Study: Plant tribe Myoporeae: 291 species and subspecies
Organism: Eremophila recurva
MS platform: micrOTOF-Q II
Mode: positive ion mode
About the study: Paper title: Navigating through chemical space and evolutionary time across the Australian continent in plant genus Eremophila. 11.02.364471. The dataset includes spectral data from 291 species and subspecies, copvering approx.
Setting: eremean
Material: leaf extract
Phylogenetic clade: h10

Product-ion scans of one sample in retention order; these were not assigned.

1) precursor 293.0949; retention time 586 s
M/Z:
79.0527,91.0534,93.0673,95.0832,105.0705,107.0844,109.0638,111.0434,113.0230,117.0704,119.0847,123.0396,131.0844,135.0811,136.0844,137.0612,145.0649,145.1006,147.0818,155.0838,159.0799,163.0751,173.0930,183.0788,187.0758,201.0895,215.0755,229.0923
int:
16.4,22.8,11.2,14.6,17.5,81.3,22.5,20.0,8.0,12.9,12.7,10.0,13.1,100.0,8.0,9.4,10.5,8.8,20.8,10.7,12.8,21.3,11.2,13.7,22.3,9.1,8.4,14.7

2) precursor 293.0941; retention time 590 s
M/Z:
81.0686,83.0130,83.0486,91.0534,93.0687,95.0476,95.0836,105.0699,107.0848,109.0636,109.0999,111.0438,117.0684,119.0844,123.0452,131.0854,135.0836,137.0590,137.0968,147.0800,148.0826,151.0738,155.0849,159.0804,165.0883,175.0760,187.0767,193.0867
int:
23.6,16.4,12.7,17.5,9.9,9.1,11.2,12.4,12.4,15.3,31.1,14.6,9.6,28.4,11.5,11.9,9.6,43.9,12.3,100.0,15.5,23.2,9.1,11.1,34.6,26.9,10.2,10.3

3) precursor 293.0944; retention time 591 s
M/Z:
79.0532,81.0696,83.0127,91.0539,93.0687,95.0488,105.0678,107.0848,109.0653,109.1010,111.0449,119.0849,123.0451,125.0571,131.0840,135.0786,137.0595,137.0912,145.0999,147.0806,148.0842,151.0738,159.0821,165.0901,173.0966,175.0737,187.0745,193.0858
int:
8.9,16.9,15.6,14.6,9.8,9.7,7.9,14.6,14.0,23.6,17.2,27.6,12.9,11.8,11.9,15.3,38.1,12.2,11.0,100.0,10.8,14.5,10.1,23.9,10.5,21.7,11.6,10.5

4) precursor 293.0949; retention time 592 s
M/Z:
81.0687,83.0130,83.0484,91.0536,95.0489,107.0847,109.0649,109.1001,111.0432,117.0690,119.0840,123.0448,125.0591,129.0696,131.0860,135.0796,137.0596,137.0939,145.0990,147.0798,151.0756,159.0802,163.0746,165.0907,175.0759,187.0751,193.0857,201.0897
int:
19.1,15.2,11.4,18.1,8.9,17.8,18.0,25.6,20.5,8.5,30.4,10.2,10.8,8.4,10.4,17.1,34.8,15.2,8.9,100.0,13.8,12.0,10.3,32.1,24.2,13.0,11.9,12.1

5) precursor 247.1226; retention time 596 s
M/Z:
79.0543,83.0481,84.0529,85.0299,95.0129,95.0460,111.0438,123.0750,125.0605,131.0778,135.0935,137.0585,141.0997,145.0627,147.0797,160.0845,161.0586,229.0842
int:
10.0,100.0,11.8,13.4,27.9,6.4,7.1,7.3,5.5,5.3,6.1,7.3,5.4,7.2,7.0,6.2,8.4,5.8

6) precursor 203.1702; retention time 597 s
M/Z:
67.0530,69.0694,79.0536,81.0699,83.0880,91.0539,93.0693,94.0892,95.0858,96.0863,105.0683,106.0747,107.0846,109.1026,117.0700,119.0861,120.0874,121.0973,123.1241,131.0824,133.0984,135.1138,145.1001,147.1177,148.1214,159.1099,160.1211,161.1286
int:
22.2,10.3,25.8,24.5,10.4,40.6,19.5,7.2,42.7,6.4,100.0,10.1,25.8,21.7,17.5,74.4,11.9,9.2,8.6,16.4,56.2,5.9,22.4,59.9,7.7,6.4,8.1,12.2

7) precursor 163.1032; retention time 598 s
M/Z:
67.0626,77.0379,79.0533,80.0555,91.0522,93.0706,107.0488,108.0512,115.0523,117.0634,120.0556,135.0801
int:
4.0,11.1,3.9,4.2,13.5,5.0,100.0,10.9,4.3,6.4,3.7,4.7

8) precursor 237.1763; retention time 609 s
M/Z:
69.0686,81.0715,85.0628,93.0718,95.0861,97.0641,105.0703,107.0878,111.0821,119.0861,121.1020,122.1055,123.0815,123.1123,135.0805,135.1165,145.1027,147.1164,149.1385,159.1196,163.1120,177.1617,189.1269,190.1314,204.1510,205.1591,219.1712,220.1746
int:
5.9,6.3,5.7,13.4,11.6,23.0,6.0,8.2,66.4,10.0,6.0,6.3,4.6,10.1,8.7,8.0,5.8,30.3,6.3,8.8,15.1,5.0,43.2,9.2,75.9,12.0,100.0,41.1

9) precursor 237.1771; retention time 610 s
M/Z:
69.0680,81.0693,93.0679,95.0860,97.0650,105.0697,107.0848,109.1034,111.0790,112.0821,119.0923,121.1011,123.0812,123.1175,133.1002,135.0797,135.1132,145.1000,147.1175,151.1063,159.1159,163.1137,176.1202,189.1264,204.1507,205.1605,219.1738,220.1792
int:
3.6,4.2,6.0,4.1,17.7,9.7,5.5,8.7,53.6,3.9,6.7,6.4,3.7,5.7,4.0,12.1,4.9,10.9,17.6,3.6,5.9,18.4,6.5,29.3,85.6,10.0,100.0,16.4

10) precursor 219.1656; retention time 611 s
M/Z:
67.0529,79.0573,93.0704,97.0669,105.0682,107.0844,109.0993,111.0794,112.0836,119.0874,121.1010,123.0756,133.0987,135.0778,135.1134,143.1076,147.1164,159.1118,161.0932,161.1274,162.1237,163.1162,175.1624,176.1323,189.1249,190.1245,204.1507,205.1495
int:
11.0,9.2,6.8,10.5,19.1,9.6,15.3,76.0,6.7,11.8,9.9,6.5,7.9,20.8,11.0,4.9,18.7,11.8,6.5,9.5,5.2,10.6,6.5,7.8,100.0,10.6,73.0,16.3

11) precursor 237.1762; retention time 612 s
M/Z:
93.0690,97.0658,105.0692,107.0860,109.1002,111.0807,112.0831,119.0840,121.1015,123.0804,123.1133,135.0792,137.0951,145.1024,147.1168,149.0975,159.1156,161.0921,163.1103,164.1166,176.1166,177.1245,189.1279,190.1291,204.1494,205.1525,219.1734,220.1772
int:
5.3,17.1,10.1,4.2,9.4,58.5,3.6,7.1,7.4,4.5,7.1,14.2,4.0,4.1,16.7,4.1,7.8,5.3,15.8,4.3,3.8,3.9,28.8,4.2,74.4,16.2,100.0,19.1

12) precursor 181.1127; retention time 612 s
M/Z:
65.0388,67.0531,69.0338,69.0693,77.0383,79.0534,81.0708,91.0536,93.0700,94.0723,94.1020,95.0832,97.9660,105.0688,107.0847,109.0646,111.0580,119.0840,120.0913,121.0645,121.1013,130.0755,135.1169,136.1193,139.0730,145.1021,148.0876,163.1113
int:
5.4,8.2,5.7,7.2,16.3,54.6,23.1,29.6,70.1,6.2,5.5,32.1,5.8,27.0,100.0,5.8,5.9,23.8,8.9,15.6,35.1,9.1,64.8,12.5,10.6,17.8,6.8,29.3

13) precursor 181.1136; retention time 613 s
M/Z:
67.0532,69.0685,77.0381,79.0546,81.0677,87.0436,91.0537,93.0701,95.0493,95.0849,97.0698,105.0689,106.0747,107.0456,107.0852,108.0894,111.0429,111.0784,119.0845,120.0901,121.0667,121.1006,123.0811,135.1145,136.1207,139.0753,145.0981,163.1120
int:
12.0,21.4,15.3,36.6,21.1,6.0,50.0,77.1,8.1,37.2,6.3,30.1,8.8,7.8,100.0,7.5,6.1,11.4,16.9,6.3,13.1,41.1,8.9,74.4,12.6,10.7,12.9,33.1

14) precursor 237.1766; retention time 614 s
M/Z:
67.0521,81.0702,95.0880,97.0639,105.0691,107.0859,109.1009,111.0805,119.0878,121.1011,123.0787,123.1141,133.1017,135.0808,135.1127,147.1155,159.1182,161.1266,163.1104,163.1474,164.1163,176.1182,189.1260,190.1329,204.1509,205.1518,219.1734,220.1759
int:
5.3,3.0,5.7,20.0,12.3,5.4,13.4,52.9,3.6,9.5,6.5,5.4,4.9,10.3,8.0,15.4,3.6,4.4,16.7,5.4,3.6,5.0,30.5,3.0,67.2,15.1,100.0,15.8

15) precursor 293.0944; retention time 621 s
M/Z:
69.0313,79.0521,81.0687,83.0125,91.0561,93.0703,95.0507,95.0867,97.0651,109.0624,109.1017,111.0467,113.0177,119.0844,123.0441,124.0532,125.0587,137.0588,147.0797,148.0833,151.0354,165.0917,175.0748,183.0793,187.0727,189.0916,193.0836,201.0940
int:
5.1,7.2,10.1,13.3,6.9,4.9,5.3,9.1,9.8,8.5,52.7,8.4,5.7,22.4,12.7,5.0,12.7,33.6,100.0,10.2,5.6,20.1,15.7,5.1,8.3,5.1,6.4,5.6

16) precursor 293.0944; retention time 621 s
M/Z:
67.0570,79.0530,81.0687,83.0119,91.0546,93.0650,95.0501,95.0844,97.0660,107.0842,109.0656,109.1013,111.0455,117.0691,119.0864,120.0857,123.0429,125.0597,131.0834,137.0600,137.0936,138.0636,147.0796,148.0842,163.0749,165.0929,175.0729,193.0868
int:
7.6,6.4,13.5,12.3,8.5,5.5,6.3,11.5,5.6,6.8,8.7,33.9,15.8,5.6,31.5,9.0,16.4,9.2,12.9,34.6,13.5,7.0,100.0,9.4,7.5,22.8,13.7,8.7

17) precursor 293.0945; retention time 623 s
M/Z:
67.0548,79.0546,81.0703,83.0114,83.0492,91.0552,95.0487,95.0839,97.0641,109.0647,109.1006,111.0439,119.0847,123.0433,125.0617,129.0698,131.0861,137.0246,137.0577,137.0949,147.0795,148.0833,151.0725,163.0751,165.0896,175.0739,187.0749,193.0830
int:
9.2,6.8,12.5,11.1,5.4,10.0,6.2,8.2,11.1,13.7,36.7,20.1,25.6,18.9,8.7,5.2,6.3,6.6,35.5,13.1,100.0,11.5,6.6,5.6,26.0,19.1,6.2,11.9

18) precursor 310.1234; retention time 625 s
M/Z:
93.0668,95.0908,97.0649,107.0827,109.0615,109.1067,111.0432,119.0833,121.1070,123.0435,125.0586,127.0369,135.0788,137.0593,138.0614,139.0319,147.0793,148.0871,163.0750,165.0917,166.0944,167.0690,175.0766,193.0854,193.1243,201.0859,293.0922,293.1322
int:
8.7,9.8,10.1,9.9,11.2,9.5,28.3,13.1,7.8,42.0,9.9,9.2,13.1,22.3,10.5,9.1,100.0,11.1,11.4,45.7,11.5,7.7,31.0,42.2,9.5,8.9,12.8,9.4

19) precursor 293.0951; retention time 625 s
M/Z:
67.0526,79.0525,81.0700,83.0152,91.0547,93.0696,95.0477,97.0277,97.0632,109.0273,109.0641,109.1006,111.0447,119.0865,123.0441,123.0784,125.0596,129.0706,131.0854,137.0279,137.0589,137.0938,147.0802,148.0805,151.0720,165.0906,175.0755,193.0832
int:
5.0,5.9,12.8,9.4,9.9,6.1,7.2,3.8,6.8,4.1,16.2,27.2,12.9,20.0,14.9,5.9,7.0,4.9,6.9,4.4,34.5,17.4,100.0,7.8,7.0,19.3,17.1,9.7

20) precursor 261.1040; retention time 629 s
M/Z:
83.0486,84.0500,95.0118,95.0857,96.0170,105.0686,118.0895,119.0117,121.1007,123.0809,177.0501
int:
100.0,4.3,42.2,13.0,5.4,5.2,5.4,6.8,4.6,5.5,16.2

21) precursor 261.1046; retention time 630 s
M/Z:
83.0477,84.0492,95.0118,95.0848,96.0154,119.0129,123.0764,137.0230,151.0759,161.0955,177.0562,178.0735,215.1038
int:
100.0,6.3,73.2,11.7,4.5,6.4,4.2,11.1,6.2,4.4,14.2,4.4,4.6

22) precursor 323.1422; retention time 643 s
M/Z:
81.0686,83.0491,84.0506,95.0487,105.0693,106.0742,107.0856,109.0276,109.0633,109.0999,117.0698,119.0865,121.0628,125.0227,133.0658,135.0796,136.0876,137.0956,149.0947,157.0954,161.0632,163.0762,183.0629,185.0977,189.0579,227.0986,245.1250
int:
3.3,100.0,8.9,2.9,5.0,2.8,4.6,5.3,2.0,6.8,3.5,2.1,8.6,8.7,2.5,3.9,13.9,3.8,15.3,2.0,3.4,5.7,4.5,3.5,2.9,2.9,2.1

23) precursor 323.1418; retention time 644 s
M/Z:
79.0550,83.0484,84.0535,93.0700,105.0701,107.0825,109.0275,109.1012,125.0238,133.0710,136.0868,137.0954,145.0614,147.0444,149.0960,161.0563,163.0752,171.1126,183.0608,189.0480,189.1235,199.1114,227.1033,245.1147,263.1428
int:
2.1,100.0,2.5,3.2,2.1,2.5,6.3,3.1,12.0,4.2,11.0,6.8,2.4,2.1,10.8,2.8,4.0,2.9,3.9,2.3,2.1,2.1,2.6,3.0,2.1

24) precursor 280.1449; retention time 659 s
M/Z:
81.0335,81.0676,91.0597,97.0276,105.0664,107.0835,119.0839,129.0685,131.0816,133.0638,134.0702,135.0795,137.0230,137.0578,139.0426,141.0605,143.0870,145.0643,146.0747,147.0817,148.0845,159.0776,171.0790,171.1166,185.0693,199.1102,227.1063,245.1147
int:
23.6,10.6,6.3,12.1,34.3,11.1,13.6,10.6,13.1,100.0,8.4,25.4,5.6,32.2,6.8,6.9,9.2,8.1,8.2,63.0,11.2,10.9,5.6,9.5,7.8,34.7,11.3,11.7

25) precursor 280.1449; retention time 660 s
M/Z:
79.0574,81.0354,81.0693,91.0540,95.0471,97.0282,105.0699,117.0690,119.0860,129.0717,131.0860,133.0649,134.0651,135.0787,137.0605,146.0730,147.0802,148.0843,149.0929,157.0631,159.0783,163.0732,171.1166,177.0872,181.1019,199.1108,227.1093,245.1124
int:
7.7,20.8,11.8,10.4,11.0,21.0,32.4,11.5,16.5,15.4,9.2,100.0,9.9,25.2,26.1,14.2,75.3,11.3,7.5,7.8,11.1,11.3,12.0,11.0,8.6,28.0,20.0,14.4

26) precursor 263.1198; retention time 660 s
M/Z:
69.0324,79.0533,81.0320,81.0690,91.0540,95.0517,97.0280,105.0686,107.0860,111.0432,117.0672,119.0845,121.0700,129.0699,131.0851,133.0639,135.0793,137.0588,143.0829,145.0661,146.0728,147.0793,148.0870,149.0926,166.0746,181.0983,185.0950,199.1115
int:
12.6,18.8,41.2,22.4,30.8,14.1,70.3,74.1,19.8,13.2,26.2,31.7,13.5,37.7,19.9,100.0,30.1,24.8,28.5,13.9,27.5,51.1,12.5,12.2,12.5,11.9,12.4,27.1

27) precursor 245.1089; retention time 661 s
M/Z:
79.0577,81.0329,81.0683,91.0548,93.0692,95.0475,97.0291,105.0691,109.0626,117.0671,119.0848,128.0578,129.0686,130.0740,133.0649,135.0768,137.0586,143.0831,145.0649,146.0710,147.0799,148.0858,156.0931,157.1010,166.0724,171.1127,184.0880,199.1081
int:
12.2,40.0,34.8,30.8,13.2,11.1,33.8,100.0,11.4,21.7,42.2,16.0,36.5,11.8,96.4,16.3,19.0,26.7,20.5,29.7,51.8,11.8,20.8,10.9,15.2,10.1,12.3,17.0

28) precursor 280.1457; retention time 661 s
M/Z:
81.0327,91.0538,95.0481,97.0286,105.0699,111.0446,117.0702,119.0865,129.0686,131.0848,133.0639,134.0671,135.0808,137.0595,145.0645,146.0725,147.0800,148.0867,151.0754,159.0808,171.0806,171.1158,177.0885,181.1026,199.1101,209.0930,227.1052,245.1173
int:
26.0,7.6,8.9,18.8,33.9,6.2,6.2,12.0,14.1,14.4,100.0,9.3,26.9,29.3,7.5,16.1,64.2,12.6,11.0,8.6,7.2,11.7,11.1,7.7,28.8,6.2,19.9,15.3

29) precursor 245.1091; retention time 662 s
M/Z:
79.0541,81.0330,81.0694,91.0538,97.0282,105.0698,117.0678,119.0846,128.0616,129.0699,131.0853,133.0644,135.0798,137.0602,142.0746,143.0854,145.0651,146.0726,147.0794,148.0881,156.0934,157.0965,159.0791,166.0758,171.1163,181.1019,184.0874,199.1107
int:
24.0,43.3,24.7,38.3,38.0,100.0,20.6,31.6,16.1,38.1,22.0,82.1,13.8,14.5,14.7,27.5,17.2,28.9,38.5,12.9,21.8,12.3,12.5,17.7,13.9,12.9,12.7,17.0

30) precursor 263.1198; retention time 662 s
M/Z:
79.0534,81.0329,81.0701,91.0549,93.0679,95.0486,97.0283,105.0692,107.0838,117.0699,119.0862,129.0685,131.0852,133.0643,135.0808,137.0605,143.0861,145.0655,146.0719,147.0803,148.0862,151.0750,156.0922,159.0802,171.1128,181.0998,184.0857,199.1117
int:
13.4,40.4,15.1,21.1,12.5,15.9,46.2,88.5,18.2,17.3,23.7,32.2,20.4,100.0,29.9,13.1,17.7,12.1,26.6,55.4,18.5,11.0,12.9,12.7,17.9,14.0,13.0,20.8

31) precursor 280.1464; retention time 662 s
M/Z:
81.0330,95.0488,97.0285,105.0695,107.0848,111.0438,117.0690,119.0849,129.0690,131.0849,133.0641,134.0688,135.0798,137.0591,143.0842,146.0720,147.0798,148.0860,149.0910,151.0751,159.0802,163.0748,171.1142,177.0927,181.1012,199.1106,227.1051,245.1165
int:
26.1,6.1,16.9,27.1,6.8,6.4,9.8,8.5,12.0,12.1,100.0,8.1,22.1,22.1,6.9,12.3,67.4,12.6,5.8,10.0,13.9,6.5,10.0,9.9,10.1,25.4,17.6,14.8

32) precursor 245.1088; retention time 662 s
M/Z:
79.0531,81.0330,81.0684,91.0541,97.0278,105.0700,107.0863,109.0644,117.0692,119.0851,128.0618,129.0693,131.0832,133.0648,135.0802,137.0594,143.0867,145.0632,146.0718,147.0800,156.0929,157.0653,159.0788,166.0766,171.1158,181.1020,184.0852,199.1118
int:
23.5,34.1,26.8,35.5,33.5,91.6,10.9,12.5,29.2,31.7,14.8,40.6,19.4,100.0,19.1,17.6,20.9,20.2,27.7,43.7,18.4,11.5,10.5,12.2,13.1,10.9,12.3,20.8

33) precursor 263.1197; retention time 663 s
M/Z:
79.0535,81.0332,81.0699,91.0538,95.0486,97.0279,105.0698,107.0855,117.0690,119.0850,129.0691,131.0842,133.0645,134.0679,135.0802,137.0606,143.0838,145.0640,146.0723,147.0790,148.0851,151.0752,156.0914,159.0789,171.0785,171.1135,181.1015,199.1104
int:
14.8,41.1,14.2,23.8,15.8,47.3,74.3,14.0,18.0,24.2,28.2,21.6,100.0,9.8,26.4,16.7,17.4,13.5,32.0,52.7,18.4,9.9,11.9,10.8,11.6,12.5,12.0,24.4

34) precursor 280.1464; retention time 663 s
M/Z:
81.0329,81.0704,95.0478,97.0280,105.0690,107.0847,111.0429,117.0684,119.0849,129.0691,131.0836,133.0639,134.0668,135.0799,137.0597,146.0710,147.0796,148.0853,151.0744,159.0791,171.1146,177.0908,181.1008,185.0580,199.1107,209.0970,227.1058,245.1151
int:
26.7,7.0,9.5,16.7,29.5,10.1,7.9,8.0,11.7,13.5,11.4,100.0,9.5,20.3,23.9,16.8,70.8,14.8,9.8,12.5,11.4,9.3,9.4,6.0,29.7,6.1,18.3,12.8

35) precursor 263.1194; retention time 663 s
M/Z:
79.0537,81.0327,81.0686,91.0539,95.0489,97.0279,105.0695,107.0848,109.0641,117.0698,119.0841,129.0695,131.0849,133.0637,135.0796,137.0592,143.0840,145.0649,146.0721,147.0791,148.0868,156.0934,159.0782,166.0780,171.1145,181.1014,184.0860,199.1109
int:
14.3,37.2,13.1,21.5,15.8,47.5,70.5,14.8,9.6,15.8,27.9,29.7,19.8,100.0,26.7,16.1,15.6,11.8,24.6,54.9,13.8,9.8,10.6,9.2,12.0,9.3,9.4,22.5

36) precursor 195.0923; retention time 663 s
M/Z:
67.0534,69.0310,77.0391,79.0529,85.0635,91.0546,92.0604,93.0698,95.0514,97.0270,103.0512,105.0700,106.0725,107.0848,115.0531,116.0597,117.0704,118.0740,121.0618,121.1001,122.1033,129.0739,131.0826,134.0818,141.0749,149.0940,150.1001,159.0808
int:
8.5,9.5,14.3,25.0,6.2,100.0,6.9,31.6,7.8,37.9,6.9,31.2,16.1,15.4,20.2,24.4,7.7,5.5,10.9,5.3,5.6,11.2,46.0,6.9,7.8,18.8,7.9,8.7

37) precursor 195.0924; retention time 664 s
M/Z:
67.0531,69.0320,77.0432,79.0542,81.0687,85.0638,91.0542,92.0571,93.0712,97.0275,97.0573,103.0519,105.0443,105.0695,107.0473,107.0840,115.0565,116.0621,117.0606,129.0701,131.0846,133.0956,135.0789,141.0678,144.0564,147.0796,149.1013,159.0779
int:
8.1,14.8,11.0,42.7,14.2,10.6,100.0,9.5,21.0,59.1,7.2,6.6,6.8,46.6,7.0,16.6,12.0,50.6,7.3,30.0,76.6,12.5,10.9,11.6,13.9,7.0,24.0,10.5

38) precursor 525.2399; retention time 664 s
M/Z:
81.0336,95.0485,111.0445,133.0643,134.0687,135.0787,137.0591,147.0801,148.0930,151.0760,163.0734,177.0905,185.0585,195.1018,199.1095,217.1218,227.1062,245.1159,246.1196,263.1259,264.1323
int:
3.0,2.7,2.2,35.7,4.0,6.7,9.9,15.3,2.2,3.3,3.0,4.4,2.8,15.5,6.8,3.3,9.7,100.0,17.9,17.2,2.3

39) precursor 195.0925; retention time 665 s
M/Z:
69.0374,77.0347,79.0519,81.0679,85.0630,91.0546,92.0567,93.0698,97.0283,103.0539,105.0712,106.0743,107.0853,115.0527,116.0602,117.0691,119.0838,121.0641,121.0986,129.0716,130.0746,131.0836,132.0886,133.0938,141.0664,149.0941,150.1029,161.1014
int:
9.1,23.2,28.7,9.4,8.3,100.0,13.6,31.0,43.7,9.1,37.9,9.0,26.4,20.6,43.5,13.8,12.4,8.6,15.3,15.3,9.6,83.3,25.9,12.4,9.2,32.1,7.8,10.2

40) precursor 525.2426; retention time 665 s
M/Z:
81.0336,95.0477,111.0420,133.0640,134.0684,135.0807,137.0587,147.0802,148.0819,149.0929,151.0744,159.0778,163.0755,177.0900,185.0601,195.1006,199.1111,217.1235,227.1052,245.1162,246.1202,263.1275,264.1287
int:
3.7,2.7,2.3,31.3,3.7,6.0,11.4,19.1,2.7,2.0,3.2,3.3,2.1,3.7,2.9,14.0,7.9,3.0,13.0,100.0,17.2,16.3,2.9

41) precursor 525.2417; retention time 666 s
M/Z:
81.0345,95.0484,111.0452,133.0634,135.0797,137.0601,147.0800,148.0829,151.0741,163.0807,177.0953,185.0586,195.1013,199.1107,217.1220,227.1053,245.1162,246.1183,263.1263,264.1269
int:
3.6,2.5,3.4,33.5,6.2,10.7,17.6,3.4,2.7,2.0,3.0,2.8,18.9,9.1,3.5,8.8,100.0,19.8,18.0,3.2

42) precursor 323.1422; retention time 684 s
M/Z:
71.0178,83.0481,84.0502,85.0636,95.0881,97.0307,105.0674,107.0480,107.0855,109.0311,123.0441,125.0230,125.0656,126.0240,133.0627,135.1236,136.0879,137.0951,143.0816,149.0954,156.0894,161.0559,163.0724,165.0459,175.0741,183.0645,189.0533,263.1318
int:
2.3,100.0,6.0,4.2,2.6,2.2,2.3,3.1,3.3,4.7,2.4,19.9,2.2,2.7,2.3,3.4,13.6,4.3,3.1,17.5,2.3,4.3,2.9,2.7,2.9,7.7,2.8,2.5

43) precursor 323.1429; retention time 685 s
M/Z:
71.0167,83.0488,83.0851,84.0530,93.0683,95.0480,97.0262,97.0652,109.0291,109.1039,111.0071,121.0690,123.0431,125.0226,126.0233,133.0666,136.0894,137.0944,149.0939,157.0970,161.0616,167.0826,171.1103,179.0743,183.0685,189.0549,199.1151,245.1170
int:
2.5,100.0,2.8,3.8,3.1,2.8,2.3,2.5,4.8,5.2,2.9,3.1,3.5,17.0,2.2,2.7,13.1,2.9,9.4,2.6,4.9,3.0,2.4,2.6,3.1,4.1,3.0,4.8

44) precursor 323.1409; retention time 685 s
M/Z:
71.0119,81.0363,83.0485,84.0501,93.0698,105.0794,109.0286,109.1064,125.0219,133.0634,136.0866,143.0829,149.0942,161.0588,163.0722,183.0630,189.1293,199.1030,263.1308
int:
2.4,2.3,100.0,5.4,2.8,2.1,4.2,2.5,18.5,4.0,8.5,2.4,12.9,3.3,3.5,4.1,3.0,2.5,2.5

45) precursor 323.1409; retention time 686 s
M/Z:
71.0095,81.0817,83.0485,84.0552,93.0685,107.0858,109.0301,109.0985,123.0451,125.0218,131.0820,133.0593,135.1181,136.0928,137.0882,149.0937,150.1079,161.0570,163.0764,165.0515,175.0630,183.0631,184.1281,185.0925,189.0635,199.1078,217.1270,263.1327
int:
2.8,2.0,100.0,3.1,4.1,4.3,5.8,3.7,2.4,13.4,2.2,3.2,3.5,14.6,6.4,14.7,2.9,2.9,5.4,2.2,2.6,6.3,2.2,2.1,2.1,2.5,3.9,2.6

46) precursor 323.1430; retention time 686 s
M/Z:
81.0692,83.0490,84.0515,107.0859,109.0298,117.0717,121.0626,123.0817,125.0222,131.0848,133.0614,136.0889,137.0929,145.0630,149.0926,150.1070,161.0646,163.0721,171.1160,175.0717,183.0630,187.0787,189.0600,191.0692,201.1306,217.1158,245.1243,263.1332
int:
2.5,100.0,5.6,2.4,6.0,3.2,3.5,3.6,9.8,3.1,2.3,13.1,3.1,3.4,11.0,2.6,2.6,5.1,3.6,2.4,7.7,2.3,3.9,2.9,2.4,4.2,2.6,2.5

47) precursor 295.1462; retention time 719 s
M/Z:
59.0487,79.0528,81.0344,95.0139,96.0152,99.0476,101.0549,107.0494,107.0892,109.0639,113.0570,121.0991,123.0712,129.0555,131.0757,133.0645,143.0881,147.0755,151.0741,152.0743,161.0675,165.1033,171.0946,172.0787,184.0935,217.1196,245.1108,259.1287
int:
3.5,3.7,4.2,25.9,3.9,10.5,3.6,4.5,11.1,11.7,5.3,4.7,6.0,8.8,4.7,12.9,3.9,5.9,100.0,11.7,4.9,7.9,4.7,3.9,5.7,5.3,4.5,3.5

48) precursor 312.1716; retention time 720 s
M/Z:
81.0328,91.0552,99.0450,105.0691,109.0673,121.1018,123.0803,129.0536,133.0636,149.0971,151.0748,152.0763,171.0843
int:
4.3,2.3,2.3,3.8,4.6,2.0,2.4,11.2,16.4,2.2,100.0,9.3,2.4

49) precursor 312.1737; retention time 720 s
M/Z:
81.0327,99.0435,101.0593,105.0686,109.0638,123.0762,129.0540,133.0637,149.0932,151.0745,152.0763
int:
5.4,4.0,3.3,2.9,6.2,2.3,8.2,15.4,2.6,100.0,12.4

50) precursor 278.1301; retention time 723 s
M/Z:
79.0517,81.0330,81.0702,91.0550,95.0102,97.0262,105.0694,109.0641,123.0427,123.0780,133.0644,134.0692,141.0649,145.0639,146.0700,147.0788,151.0741,152.0749,169.1025,175.0730,183.0830,185.0556,197.0965,201.0873,203.0652,215.1041,225.0941,243.1059
int:
11.9,14.4,13.9,11.6,10.9,7.6,20.9,15.5,15.1,13.1,72.8,6.4,6.9,15.1,37.6,27.5,100.0,11.3,12.1,19.1,11.1,8.0,10.7,12.0,15.4,7.9,8.1,6.8

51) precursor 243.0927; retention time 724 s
M/Z:
69.0329,79.0522,81.0353,81.0678,91.0527,103.0503,105.0697,106.0797,115.0573,117.0657,119.0863,119.1116,123.0469,128.0625,129.0704,131.0554,133.0650,145.0658,146.0739,149.1190,154.0755,155.0838,157.0581,169.0995,172.0845,182.0743,197.0905,215.1044
int:
5.5,12.5,4.7,7.8,16.7,4.3,100.0,8.1,4.7,4.9,5.3,5.1,5.8,4.5,5.5,4.0,56.4,11.0,6.0,5.1,10.5,5.6,5.1,6.6,4.4,10.7,7.7,4.5
